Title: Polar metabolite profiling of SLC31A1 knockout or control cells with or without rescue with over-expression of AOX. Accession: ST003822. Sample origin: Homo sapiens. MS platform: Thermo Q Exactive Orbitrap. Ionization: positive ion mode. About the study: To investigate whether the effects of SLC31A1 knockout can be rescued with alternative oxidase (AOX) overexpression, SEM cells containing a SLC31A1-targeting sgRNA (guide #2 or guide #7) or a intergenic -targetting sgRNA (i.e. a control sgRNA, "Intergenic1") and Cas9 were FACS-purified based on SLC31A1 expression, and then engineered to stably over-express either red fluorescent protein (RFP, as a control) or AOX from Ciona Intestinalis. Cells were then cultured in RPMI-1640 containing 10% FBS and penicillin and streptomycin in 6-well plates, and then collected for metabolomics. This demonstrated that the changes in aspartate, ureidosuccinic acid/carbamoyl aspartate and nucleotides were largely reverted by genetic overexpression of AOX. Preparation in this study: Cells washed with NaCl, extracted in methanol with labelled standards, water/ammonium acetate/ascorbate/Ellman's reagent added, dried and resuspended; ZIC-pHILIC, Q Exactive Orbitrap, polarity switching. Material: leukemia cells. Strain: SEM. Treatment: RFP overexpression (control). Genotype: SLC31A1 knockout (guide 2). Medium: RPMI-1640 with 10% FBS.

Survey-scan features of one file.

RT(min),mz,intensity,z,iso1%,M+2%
6.05,155.075,5.1e4,-,-,-
6.05,151.057,2.9e4,-,-,-
6.05,170.060,2.7e4,-,-,-
6.07,120.069,1.5e5,-,-,-
6.07,140.044,1.2e5,-,-,-
6.07,120.071,9.9e4,-,-,-
6.07,331.001,4.8e4,-,-,-
6.07,125.090,2.7e4,-,-,-
6.07,208.060,2.4e4,-,-,-
6.10,155.069,3.5e5,-,-,-
6.10,109.063,2.5e5,-,-,-
6.10,250.109,9.4e4,-,-,-
6.10,912.004,6.1e4,-,-,-
6.10,156.079,5.3e4,-,-,-
6.10,336.128,2.9e4,-,-,-
6.10,151.087,2.9e4,-,-,-
6.12,157.071,7.2e4,-,-,-
6.12,222.093,5.5e4,-,-,-
6.12,90.547,3.9e4,-,-,-
6.12,142.123,3.4e4,-,-,-
6.12,169.973,3.1e4,-,-,-
6.15,286.139,5.6e4,-,-,-
6.15,136.112,2.9e4,-,-,-
6.15,196.126,2.6e4,-,-,-
6.17,142.069,2.6e4,-,-,-
6.17,156.102,2.6e4,-,-,-
6.20,94.065,3.1e4,-,-,-
6.20,120.085,2.5e4,-,-,-
6.22,245.194,3.1e4,-,-,-
6.24,141.066,3.1e5,-,-,-
6.24,159.076,2.8e5,-,-,-
6.24,182.067,1.3e5,-,-,-
6.24,233.085,3.9e4,-,-,-
6.24,140.017,3.0e4,-,-,-
6.27,364.988,2.0e5,-,-,-
6.27,869.937,8.9e4,-,-,-
6.27,871.935,2.5e4,-,-,-
6.27,218.175,2.5e4,-,-,-
6.29,89.997,7.5e4,-,-,-
6.29,413.976,4.3e4,-,-,-
